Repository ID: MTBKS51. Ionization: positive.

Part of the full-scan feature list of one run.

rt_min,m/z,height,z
13.19,149.025,4.1e1,-
13.19,125.963,3.1e1,-
13.21,526.423,4.1e1,-
13.21,468.384,3.4e1,-
13.22,572.427,3.1e1,-
13.23,746.562,3.0e1,-
13.23,186.973,5.8e1,-
13.26,498.393,3.6e1,-
13.26,141.957,3.4e1,-
13.27,424.363,4.2e1,-
13.28,184.985,9.7e1,-
13.28,143.960,5.6e1,-
13.30,614.474,4.6e1,-
13.32,422.375,3.3e1,-
13.34,149.952,9.1e1,-
13.34,223.985,4.7e1,-
13.34,468.369,4.2e1,-
13.35,158.958,3.8e1,-
13.35,149.020,3.1e1,-
13.36,526.427,5.3e1,-
13.36,186.976,5.0e1,-
13.36,454.368,3.8e1,-
13.37,528.405,5.4e1,-
13.38,184.982,8.1e1,-
13.38,556.433,3.4e1,-
13.38,102.126,3.3e1,-
13.40,702.525,4.1e1,-
13.40,149.023,3.8e1,-
13.41,410.349,4.8e1,-
13.41,482.396,4.1e1,-
13.42,424.367,5.1e1,-
13.42,396.336,4.6e1,-
13.43,182.961,7.1e1,-
13.43,639.267,3.4e1,-
13.43,165.984,3.2e1,-
13.44,454.368,4.2e1,-
13.44,498.395,4.0e1,-
13.45,410.357,5.4e1,-
13.45,614.473,4.5e1,-
13.45,156.991,3.0e1,-
13.47,422.364,3.5e1,-
13.50,154.964,3.2e1,-
13.50,512.400,4.4e1,-
13.51,423.351,3.5e1,-
13.51,243.883,3.4e1,-
13.52,572.427,3.9e1,-
13.52,113.962,3.1e1,-
13.52,422.372,2.9e1,-
13.53,878.626,3.2e1,-
13.55,408.353,3.3e1,-
13.55,640.287,3.0e1,-
13.55,104.504,3.2e1,-
13.56,614.483,4.8e1,1
13.57,440.355,5.8e1,-
13.58,746.553,4.6e1,1
13.59,184.984,1.1e2,-
13.60,482.394,4.4e1,-
13.60,174.957,3.0e1,-
13.60,401.273,3.0e1,-
13.61,335.269,3.5e1,-
13.62,834.590,3.8e1,-
13.63,438.383,5.5e1,-
13.64,424.370,5.5e1,-
13.64,140.994,5.2e1,-
13.64,422.373,3.9e1,-
13.65,746.558,6.3e1,-
13.65,834.609,4.8e1,-
13.65,158.961,4.2e1,-
13.65,498.405,3.7e1,-
13.65,408.357,3.5e1,-
13.66,103.505,4.7e1,-
13.66,112.515,4.3e1,-
13.66,448.387,3.0e1,-
13.66,556.428,3.4e1,-
13.67,614.475,5.6e1,-
13.68,158.965,5.5e1,-
13.68,329.153,3.8e1,-
13.69,436.383,3.7e1,-
13.69,571.451,3.2e1,-
13.69,149.020,3.0e1,-
13.69,394.343,3.0e1,-
13.70,186.977,5.9e1,-
13.70,639.277,5.9e1,-
13.70,703.546,3.7e1,-
13.71,790.586,6.2e1,-
13.71,403.225,6.0e1,-
13.71,482.400,5.4e1,1
13.71,425.211,3.2e1,-
13.72,658.498,6.9e1,1
13.72,423.342,3.4e1,-
13.72,422.370,3.3e1,-
13.72,616.458,2.9e1,-
13.73,104.504,3.1e1,-
13.74,165.987,3.6e1,-
13.75,570.448,6.0e1,-
13.75,512.406,4.4e1,-
13.75,791.579,4.3e1,-
13.76,115.964,4.9e1,-
13.76,468.387,4.3e1,-
13.77,335.269,4.1e1,-
13.77,165.983,3.1e1,-
13.78,556.432,4.4e1,-
13.79,153.953,4.4e1,-
13.79,878.623,3.5e1,-
13.80,141.983,6.5e1,-
13.80,452.389,3.7e1,-
13.81,190.975,3.3e1,-
13.82,746.555,8.2e1,-
13.84,746.548,7.9e1,-
13.84,834.607,5.7e1,1
13.84,140.995,5.2e1,-
13.84,571.453,3.4e1,-
13.84,600.463,3.2e1,-
13.84,672.500,3.0e1,-
13.85,542.424,3.2e1,-
13.85,628.500,3.2e1,-
13.86,658.498,1.1e2,-
13.87,158.958,4.0e1,-
13.88,186.976,5.0e1,-
13.88,396.336,3.9e1,-
13.88,174.964,3.0e1,-
13.88,424.367,5.7e1,-
13.88,450.402,4.2e1,-
13.89,570.451,9.9e1,-
13.90,140.993,4.9e1,-
13.90,747.558,4.4e1,-
13.90,791.587,3.6e1,-
13.90,448.383,3.3e1,-
13.91,396.328,4.4e1,-
13.91,556.431,3.9e1,-
13.92,528.407,6.5e1,-
13.92,424.374,5.8e1,-
13.92,421.347,2.9e1,-
13.93,158.000,3.5e1,-
13.93,556.440,3.5e1,-
13.94,151.949,5.3e1,-
13.94,468.372,5.0e1,-
13.94,529.415,3.5e1,-
13.94,379.302,3.2e1,-
13.94,600.477,3.1e1,-
13.95,790.577,7.9e1,1
13.95,186.979,6.1e1,-
13.95,410.355,5.7e1,-
13.96,408.357,4.7e1,-
13.99,672.512,3.4e1,-
13.99,702.529,1.1e2,-
13.99,440.355,6.1e1,-
13.99,527.434,3.6e1,-
13.99,439.394,3.3e1,-
14.00,570.458,1.1e2,-
14.00,468.380,5.3e1,-
14.00,616.475,3.7e1,-
14.02,658.505,1.3e2,-
14.02,243.879,4.9e1,-
14.03,483.403,3.6e1,-
14.04,746.556,1.0e2,-
14.04,186.981,4.6e1,-
14.04,243.884,4.0e1,-
14.05,542.420,3.4e1,-
14.05,153.948,3.4e1,-
14.06,438.388,8.7e1,-
14.06,408.354,4.6e1,-
14.07,165.985,3.1e1,-
14.08,284.906,3.3e1,-
14.08,154.970,3.2e1,-
14.09,795.534,3.2e1,-
14.09,340.349,3.2e1,-
14.10,452.404,6.3e1,-
14.10,366.320,3.7e1,-
14.10,529.424,3.6e1,-
14.11,496.413,5.2e1,-
14.11,512.406,4.1e1,-
14.11,423.345,3.5e1,-
14.12,614.477,1.3e2,1
14.12,438.382,8.8e1,-
14.12,703.532,5.1e1,-
14.12,540.437,4.5e1,-
14.12,509.405,3.2e1,-
14.13,186.978,6.2e1,-
14.13,141.984,5.9e1,-
14.13,476.422,3.3e1,-
14.13,380.323,3.3e1,-
14.14,571.460,5.3e1,-
14.14,485.374,3.5e1,-
14.15,439.392,4.0e1,-
14.15,462.403,3.6e1,-
14.15,453.406,3.1e1,-
14.16,424.367,6.4e1,-
14.16,454.371,6.2e1,-
14.16,451.383,4.3e1,-
14.16,484.379,8.0e1,-
14.16,335.274,4.6e1,-
14.17,661.228,8.1e1,1
14.17,659.501,5.1e1,-
14.17,151.952,4.6e1,-
14.17,600.445,3.0e1,-
14.18,141.982,6.7e1,-
14.18,703.542,3.6e1,-
14.19,572.440,5.1e1,-
14.19,340.346,3.4e1,-
14.19,411.355,3.0e1,-
14.20,570.453,1.2e2,-
14.20,482.399,9.1e1,-
14.20,243.880,4.7e1,1
14.20,628.504,4.1e1,-
14.20,153.950,3.9e1,-
14.20,513.409,3.0e1,-
14.21,526.423,1.3e2,-
14.21,747.562,3.9e1,-
14.21,450.403,3.9e1,-
14.21,379.302,3.1e1,-
14.22,746.546,7.7e1,-
14.22,356.386,5.7e1,-
14.22,553.431,3.4e1,-
14.22,485.386,3.1e1,-
14.23,527.430,4.5e1,-
14.24,421.346,4.4e1,-
14.24,366.314,4.3e1,-
14.25,570.449,1.3e2,1
14.25,452.400,9.5e1,-
14.25,465.396,4.8e1,-
14.25,716.542,3.2e1,-
14.26,661.217,1.0e2,1
14.26,410.349,7.0e1,-
14.26,424.362,6.7e1,-
14.26,496.411,5.3e1,-
14.26,615.485,5.3e1,-
14.26,394.344,3.6e1,-
14.26,145.953,3.1e1,-
14.27,151.948,4.7e1,-
14.27,498.406,5.1e1,1
14.27,678.240,4.3e1,-
14.27,703.523,3.8e1,-
14.27,485.378,3.5e1,-
14.28,438.380,9.2e1,-
14.28,454.377,6.4e1,-
14.28,529.421,4.2e1,-
14.28,678.249,3.9e1,1
14.28,426.395,3.3e1,-
14.29,443.325,5.4e1,-
14.29,450.396,4.6e1,-
14.29,703.535,4.6e1,-
14.29,445.313,3.3e1,-
14.29,628.488,3.2e1,-
14.29,480.443,3.0e1,-
14.30,480.434,3.0e1,-
14.31,424.369,6.0e1,-
14.31,672.513,3.3e1,-
14.31,548.497,3.0e1,-
14.32,556.437,3.5e1,-
14.32,586.446,3.1e1,-
14.33,243.883,6.0e1,-
14.33,659.509,5.2e1,-
14.33,422.365,4.5e1,-
14.33,401.286,3.0e1,-
14.34,466.424,5.0e1,-
14.34,615.475,5.0e1,-
14.34,476.409,4.6e1,-
14.35,482.400,9.1e1,-
14.35,572.439,5.1e1,-
14.36,529.430,5.8e1,-
14.36,464.411,4.0e1,-
14.37,366.314,4.5e1,-
14.38,454.377,5.4e1,-
14.38,540.442,4.4e1,-
14.38,140.994,7.6e1,-
14.38,453.413,3.6e1,-
14.38,380.323,3.2e1,-
14.39,335.271,5.1e1,-
14.39,527.432,4.4e1,-
14.39,556.443,3.6e1,-
14.39,655.273,3.1e1,-
14.40,572.447,5.7e1,-
14.40,512.402,4.9e1,-
14.40,790.586,4.1e1,1
14.42,408.360,5.7e1,-
14.42,498.391,5.7e1,-
14.42,790.573,3.9e1,1
14.42,165.988,3.4e1,-
14.42,436.385,3.2e1,-
14.43,661.215,3.4e1,-
14.43,575.419,3.3e1,-
14.43,484.381,8.8e1,-
14.43,394.340,3.0e1,-
14.44,466.428,5.6e1,-
14.44,396.328,4.7e1,-
14.44,487.366,4.5e1,-
14.44,366.319,3.8e1,-
14.44,451.391,3.4e1,-
14.44,245.882,3.0e1,-
14.45,616.460,4.4e1,-
14.45,149.022,3.9e1,-
14.46,438.385,8.0e1,-
14.46,492.449,3.6e1,-
14.47,746.557,5.8e1,-
14.47,465.396,4.5e1,-
14.47,142.989,3.4e1,-
14.48,443.329,4.7e1,-
14.48,151.952,4.4e1,-
14.48,600.468,3.9e1,-
14.48,379.301,3.5e1,-
14.48,506.461,3.0e1,-
14.48,491.434,3.0e1,-
14.49,570.448,9.0e1,-
14.49,377.324,3.4e1,-
14.49,367.189,3.1e1,-
14.49,524.503,3.1e1,-
14.49,502.428,3.0e1,-
14.49,482.402,1.0e2,-
14.49,527.421,5.0e1,-
14.50,496.413,6.5e1,-
14.50,426.403,3.6e1,-
14.50,480.449,3.4e1,-
14.51,550.516,3.1e1,-
14.52,408.357,5.4e1,-
14.52,498.397,5.1e1,-
14.52,451.394,3.0e1,-
14.53,438.378,8.4e1,-
14.53,427.378,6.6e1,-
14.53,542.426,4.2e1,-
14.53,660.493,3.4e1,-
14.53,449.381,3.4e1,-
14.54,490.424,4.2e1,-
14.54,491.424,3.2e1,-
14.54,421.339,4.1e1,-
14.54,477.407,4.0e1,-
14.54,158.966,3.7e1,-
14.55,452.398,9.3e1,-
14.55,182.961,9.1e1,-
14.55,476.417,5.4e1,-
14.55,151.949,4.8e1,-
14.55,502.423,4.2e1,-
14.55,439.390,4.1e1,-
14.55,145.955,3.9e1,-
14.55,420.343,3.3e1,-
14.56,702.527,7.1e1,-
14.56,464.418,5.1e1,-
14.57,366.313,5.2e1,-
14.57,506.462,3.2e1,-
14.58,480.447,4.6e1,-
14.58,467.423,3.7e1,-
14.59,658.498,8.3e1,-
14.59,424.357,6.5e1,-
14.59,600.458,3.9e1,-
14.59,394.343,3.8e1,-
14.59,174.954,3.0e1,-
14.60,512.413,5.1e1,-
14.60,504.442,3.3e1,-
14.60,465.396,6.3e1,-
14.60,464.409,6.2e1,-
14.60,572.437,5.5e1,-
14.60,451.387,4.0e1,-
14.60,493.442,3.9e1,-
14.61,427.379,4.9e1,-
14.61,485.378,4.2e1,-
14.61,151.952,3.9e1,-
14.61,503.426,3.3e1,-
14.62,256.259,8.0e1,-
14.62,476.409,6.2e1,-
14.62,628.502,4.8e1,-
14.62,490.430,4.6e1,-
14.62,520.462,3.4e1,-
14.62,367.186,3.4e1,-
14.62,580.558,3.2e1,-
14.63,672.512,3.6e1,-
14.63,474.394,3.2e1,-
14.64,452.405,8.4e1,-
14.64,440.353,7.6e1,-
14.64,478.422,7.2e1,-
14.64,421.342,4.8e1,-
14.64,616.462,4.4e1,-
14.64,479.429,4.4e1,-
14.64,586.456,4.1e1,-
14.64,660.507,3.2e1,-
14.65,540.441,5.4e1,-
14.65,491.425,4.2e1,-
14.65,790.570,3.1e1,-
14.65,357.253,3.0e1,-
14.66,484.376,8.7e1,-
14.66,466.423,7.9e1,-
14.66,571.463,5.0e1,-
14.66,564.528,4.2e1,-
14.66,674.480,3.3e1,1
14.66,449.373,3.1e1,-
14.67,438.386,8.0e1,-
14.67,443.330,5.3e1,-
14.67,527.432,5.0e1,-
14.67,379.300,4.9e1,-
14.67,450.398,4.9e1,-
14.67,380.328,4.1e1,-
14.67,534.482,3.6e1,-
14.68,540.432,4.9e1,-
14.68,637.297,4.4e1,-
14.68,566.559,3.2e1,-
14.68,165.988,3.0e1,-
14.69,504.442,4.2e1,-
14.69,493.443,3.4e1,-
14.69,632.606,3.3e1,-
14.69,604.564,3.3e1,-
14.70,529.446,9.3e1,-
